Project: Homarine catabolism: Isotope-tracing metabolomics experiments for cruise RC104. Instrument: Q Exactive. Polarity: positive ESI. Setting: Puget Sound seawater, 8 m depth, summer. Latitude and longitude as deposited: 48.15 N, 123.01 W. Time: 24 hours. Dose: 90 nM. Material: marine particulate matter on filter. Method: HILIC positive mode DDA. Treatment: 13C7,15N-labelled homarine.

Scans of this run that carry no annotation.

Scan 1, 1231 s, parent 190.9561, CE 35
* 63.0957: 4
* 70.9667: 4
* 101.9884: 4
* 117.0741: 4
* 172.9459: 6
* 190.9564: 100

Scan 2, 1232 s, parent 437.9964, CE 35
* 51.8977: 21
* 199.2567: 26
* 204.1235: 28
* 220.0361: 53
* 237.8754: 24
* 274.9601: 100
* 288.8550: 23
* 289.0174: 26
* 293.3315: 24
* 340.7560: 24
* 388.4010: 28

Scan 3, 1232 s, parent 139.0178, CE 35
* 56.9656: 100
* 97.9918: 20
* 115.0687: 7
* 116.0023: 25
* 134.0125: 15

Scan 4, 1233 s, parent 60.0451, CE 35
* 60.0452: 100
* 60.0645: 26

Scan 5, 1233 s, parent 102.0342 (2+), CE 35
* 52.0948: 3
* 56.0502: 4
* 56.9655: 28
* 58.0659: 7
* 59.0610: 3
* 60.0452: 3
* 60.9584: 100
* 62.4578: 3
* 63.7031: 3
* 67.5106: 16
* 69.1080: 3
* 70.0133: 5
* 74.0607: 12
* 74.0971: 22
* 75.1908: 4
* 75.2214: 3
* 75.2567: 3
* 76.5158: 9
* 78.2668: 3
* 78.9688: 4
* 78.9976: 6
* 79.0185: 48
* 81.2393: 3
* 88.0237: 31
* 90.3424: 3
* 90.5264: 7
* 97.0081: 67
* 99.5313: 4
* 104.6810: 3
* 119.7707: 3
* 120.0237: 15
* 123.6724: 3
* 127.2411: 3
* 140.7139: 3
* 154.7539: 3
* 193.7030: 4

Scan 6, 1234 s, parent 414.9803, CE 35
* 119.0858: 100
* 133.1492: 35
* 141.9806: 32
* 157.8906: 30
* 251.9806: 57
* 318.3079: 30
* 318.8225: 32
* 338.9539: 30
* 344.8596: 29
* 351.0319: 29

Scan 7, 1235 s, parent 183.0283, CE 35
* 110.0714: 3
* 118.9861: 4
* 134.9988: 2
* 135.9916: 2
* 135.9998: 3
* 136.9964: 82
* 153.0094: 3
* 154.0104: 5
* 155.0068: 100
* 160.0123: 29
* 160.0625: 2
* 178.0228: 50
* 183.0281: 3

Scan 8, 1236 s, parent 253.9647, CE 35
* 51.0537: 2
* 90.1267: 2
* 95.0688: 2
* 194.9278: 3
* 212.9382: 94
* 230.9487: 100
* 232.9523: 3
* 248.9466: 30
* 253.9652: 14

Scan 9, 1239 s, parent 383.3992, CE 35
* 137.8490: 15
* 164.0925: 12
* 188.0375: 14
* 215.7673: 100
* 248.9461: 24
* 266.9569: 31
* 267.9584: 18
* 278.1003: 14
* 282.9356: 26
* 290.9251: 29

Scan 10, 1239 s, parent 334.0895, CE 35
* 64.0765: 4
* 132.1208: 5
* 153.0468: 4
* 174.0865: 4
* 234.9955: 7
* 244.9518: 4
* 286.0418: 8
* 288.0576: 100
* 304.0526: 10
* 306.0682: 69
* 311.0732: 13
* 329.0850: 5

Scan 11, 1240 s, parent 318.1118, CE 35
* 77.0088: 2
* 128.0560: 3
* 146.0661: 3
* 201.0069: 5
* 204.0864: 3
* 216.0702: 9
* 216.0833: 8
* 219.0171: 10
* 230.0329: 12
* 248.0435: 42
* 254.0330: 22
* 268.0493: 9
* 270.0645: 19
* 272.0439: 15
* 272.0800: 15
* 286.0598: 5
* 288.0754: 16
* 290.0903: 69
* 292.9229: 5
* 293.0808: 3
* 294.9381: 6
* 295.0659: 3
* 295.0956: 70
* 301.9748: 2
* 313.1064: 100
* 318.1111: 12

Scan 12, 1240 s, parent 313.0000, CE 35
* 56.0788: 9
* 57.0423: 9
* 91.0547: 75
* 134.9990: 21
* 149.0235: 21
* 153.0095: 27
* 158.0150: 41
* 176.0251: 53
* 181.0307: 22
* 199.0414: 22
* 215.1017: 100
* 259.0288: 9
* 271.9300: 21
* 286.9064: 59
* 289.9407: 36
* 304.9170: 40
* 307.9387: 9

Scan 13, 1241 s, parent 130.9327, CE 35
* 53.0168: 7
* 53.9485: 7
* 85.9332: 8
* 87.0923: 16
* 88.0438: 8
* 102.1289: 9
* 107.9510: 16
* 130.9329: 100

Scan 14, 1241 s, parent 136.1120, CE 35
* 121.0889: 2
* 136.1121: 100

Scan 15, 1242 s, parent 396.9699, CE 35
* 68.0028: 30
* 69.0524: 27
* 71.9565: 35
* 91.0685: 35
* 92.8623: 30
* 127.1229: 33
* 139.9162: 32
* 172.0207: 37
* 210.9998: 62
* 216.0051: 88
* 220.2506: 61
* 220.2616: 100
* 234.0160: 42
* 235.2800: 38
* 304.1561: 34
* 326.8857: 47
* 370.8972: 81

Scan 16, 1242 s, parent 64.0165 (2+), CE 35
* 59.4225: 84
* 72.3515: 76
* 72.3863: 79
* 75.5763: 92
* 78.9832: 66
* 83.1425: 89
* 90.6169: 87
* 95.0082: 78
* 105.6489: 100
* 123.6701: 91

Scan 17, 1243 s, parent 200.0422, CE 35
* 111.9903: 10
* 113.1073: 12
* 116.0021: 8
* 126.9167: 9
* 132.9660: 16
* 134.0126: 23
* 134.9634: 15
* 135.9915: 14
* 135.9995: 54
* 150.9762: 32
* 152.9742: 19
* 154.0101: 58
* 158.9778: 12
* 159.0158: 50
* 176.9515: 18
* 176.9798: 29
* 176.9877: 10
* 177.0264: 100
* 194.9871: 28
* 200.0420: 15

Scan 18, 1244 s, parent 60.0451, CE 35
* 60.0451: 100
* 60.0645: 25

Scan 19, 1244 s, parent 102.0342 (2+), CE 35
* 51.8218: 3
* 53.7484: 3
* 56.2316: 3
* 56.9655: 39
* 58.0658: 9
* 59.0523: 3
* 59.0611: 4
* 60.0563: 4
* 60.9584: 100
* 66.3419: 3
* 67.5105: 14
* 69.0724: 3
* 69.1572: 3
* 70.0132: 9
* 72.0814: 4
* 74.0607: 17
* 74.0971: 25
* 76.5157: 12
* 78.9687: 5
* 78.9979: 5
* 79.0185: 52
* 88.0237: 30
* 88.0792: 3
* 90.2971: 4
* 90.5262: 10
* 97.0080: 68
* 105.6568: 3
* 120.0238: 11
* 125.8404: 3
* 173.7733: 3

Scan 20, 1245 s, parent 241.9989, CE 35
* 104.1152: 8
* 133.0829: 8
* 133.9669: 8
* 151.9775: 13
* 172.1165: 17
* 174.9556: 15
* 185.8403: 8
* 194.9871: 14
* 195.9789: 13
* 195.9879: 96
* 212.9978: 11
* 213.9986: 100
* 214.9706: 9
* 218.7725: 18
* 218.7852: 22
* 218.9666: 78
* 219.0040: 41
* 236.9473: 22
* 236.9681: 16
* 237.0147: 40

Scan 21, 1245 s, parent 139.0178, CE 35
* 56.9656: 100
* 73.8954: 6
* 97.9918: 14
* 116.0022: 16
* 134.0125: 16

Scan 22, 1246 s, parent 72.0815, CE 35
* 55.0550: 13
* 57.0581: 4
* 72.0815: 100

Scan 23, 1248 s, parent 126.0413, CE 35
* 53.9852: 11
* 85.0515: 24
* 101.0254: 56
* 102.0223: 100
* 103.0256: 72
* 119.0358: 35
* 120.0327: 64
* 121.0153: 79
* 121.0359: 50

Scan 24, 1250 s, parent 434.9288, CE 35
* 50.9530: 24
* 56.9492: 25
* 64.0812: 23
* 67.9192: 23
* 100.0246: 25
* 119.8326: 30
* 146.1508: 24
* 220.2577: 100
* 238.8897: 28
* 293.2031: 29

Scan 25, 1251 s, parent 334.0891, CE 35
* 53.9856: 3
* 60.9171: 4
* 68.8835: 4
* 116.0525: 5
* 126.9096: 4
* 219.1206: 20
* 258.2427: 4
* 270.0481: 6
* 275.9728: 4
* 286.0417: 10
* 288.0572: 100
* 304.0527: 7
* 306.0677: 75
* 310.9150: 6
* 311.0734: 14
* 329.0841: 6

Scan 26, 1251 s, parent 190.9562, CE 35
* 52.9226: 4
* 65.8953: 4
* 68.9546: 5
* 68.9575: 4
* 69.0377: 6
* 72.0059: 5
* 108.9047: 5
* 136.1603: 5
* 169.0164: 5
* 190.9563: 100

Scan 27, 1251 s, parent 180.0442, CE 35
* 56.9655: 35
* 57.0706: 2
* 97.9917: 21
* 116.0021: 52
* 134.0125: 100
* 134.9987: 8
* 139.0181: 3
* 152.0230: 24
* 153.0094: 7
* 156.9807: 5
* 157.0286: 10
* 158.0148: 3
* 174.9846: 6
* 174.9921: 9
* 175.0391: 2
* 176.0253: 6

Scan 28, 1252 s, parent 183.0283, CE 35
* 110.0715: 2
* 117.9814: 2
* 118.9861: 3
* 135.9918: 4
* 135.9995: 3
* 136.9964: 77
* 153.0096: 2
* 154.0103: 6
* 155.0068: 100
* 160.0123: 32
* 178.0228: 48
* 183.0284: 3

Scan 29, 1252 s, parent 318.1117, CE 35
* 82.9956: 2
* 122.9591: 2
* 135.8650: 2
* 146.0666: 3
* 201.0069: 5
* 219.0175: 8
* 224.9444: 2
* 230.0331: 13
* 248.0437: 44
* 253.0485: 3
* 254.0330: 26
* 268.0480: 5
* 270.0647: 16
* 271.0587: 3
* 272.0437: 15
* 272.0797: 17
* 276.2740: 3
* 277.0859: 3
* 286.0589: 8
* 288.0750: 21
* 290.0905: 79
* 292.9229: 3
* 295.0959: 77
* 304.1325: 3
* 313.0858: 5
* 313.1065: 100
* 318.1120: 16

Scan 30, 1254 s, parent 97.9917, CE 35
* 56.9655: 100

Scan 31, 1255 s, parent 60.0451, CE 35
* 60.0451: 100
* 60.0645: 21

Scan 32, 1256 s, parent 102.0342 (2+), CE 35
* 54.0560: 4
* 56.9656: 37
* 58.0659: 10
* 59.0611: 7
* 60.9585: 100
* 67.5107: 18
* 70.0132: 6
* 72.0815: 5
* 72.6737: 4
* 72.7031: 4
* 74.0607: 19
* 74.0972: 26
* 75.7913: 3
* 76.5158: 13
* 78.9689: 4
* 78.9976: 8
* 79.0185: 52
* 88.0237: 42
* 88.4382: 4
* 90.5268: 5
* 97.0081: 69
* 100.2558: 4
* 104.5002: 3
* 117.3049: 3
* 120.0239: 15
* 120.0326: 6
* 131.8126: 3
* 204.1732: 4

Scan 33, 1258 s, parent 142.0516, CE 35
* 50.0256: 12
* 96.0529: 29
* 106.0480: 13
* 130.0820: 14
* 136.9966: 100

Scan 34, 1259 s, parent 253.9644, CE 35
* 53.0082: 3
* 77.0473: 3
* 87.9218: 3
* 87.9316: 3
* 122.0312: 3
* 212.9383: 100
* 216.9969: 3
* 226.9462: 3
* 230.9488: 98
* 248.9465: 28
* 253.9660: 13

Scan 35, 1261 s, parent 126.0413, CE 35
* 53.0098: 13
* 64.9808: 17
* 69.0410: 12
* 69.0605: 13
* 70.9505: 12
* 71.0288: 13
* 72.0263: 16
* 84.0561: 17
* 101.0255: 87
* 102.0222: 100
* 103.0194: 18
* 103.0256: 87
* 109.9687: 12
* 118.0352: 22
* 119.0361: 46
* 120.0146: 15
* 120.0326: 94
* 121.0150: 87
* 121.0359: 81

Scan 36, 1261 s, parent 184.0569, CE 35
* 108.9023: 5
* 117.0511: 46
* 118.0351: 34
* 119.9606: 7
* 119.9873: 12
* 120.0328: 7
* 131.1595: 5
* 135.0617: 35
* 136.0454: 31
* 136.9965: 31
* 137.9975: 87
* 138.0056: 11
* 138.0432: 8
* 143.0302: 24
* 143.0489: 12
* 154.0104: 10
* 155.0069: 43
* 156.0078: 100
* 160.0124: 6
* 161.0134: 20
* 161.0407: 73
* 161.0588: 18
* 178.0227: 11
* 179.0240: 47
* 179.0508: 28

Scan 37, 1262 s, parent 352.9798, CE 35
* 78.9068: 21
* 95.0674: 20
* 157.8833: 18
* 162.7958: 18
* 192.9894: 100
* 196.0918: 19
* 210.9999: 71
* 216.0055: 77
* 234.0159: 49
* 239.0210: 29
* 260.1896: 17
* 292.8556: 18
* 301.9974: 41
* 308.8874: 25
* 326.8843: 40

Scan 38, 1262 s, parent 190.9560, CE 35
* 54.9238: 4
* 84.0515: 4
* 93.0100: 4
* 112.9187: 4
* 116.0705: 4
* 117.0740: 7
* 154.0275: 4
* 163.9169: 4
* 190.9564: 100

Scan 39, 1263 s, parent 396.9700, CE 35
* 58.9480: 29
* 141.9947: 35
* 192.9890: 56
* 210.9996: 79
* 216.0053: 100
* 234.0159: 37
* 254.8606: 34
* 280.9010: 56
* 287.0743: 42
* 304.9057: 35
* 326.8863: 96
* 370.8986: 61

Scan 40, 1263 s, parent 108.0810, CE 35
* 55.0466: 2
* 58.8903: 2
* 77.0695: 2
* 81.0454: 4
* 81.9962: 2
* 108.0811: 100
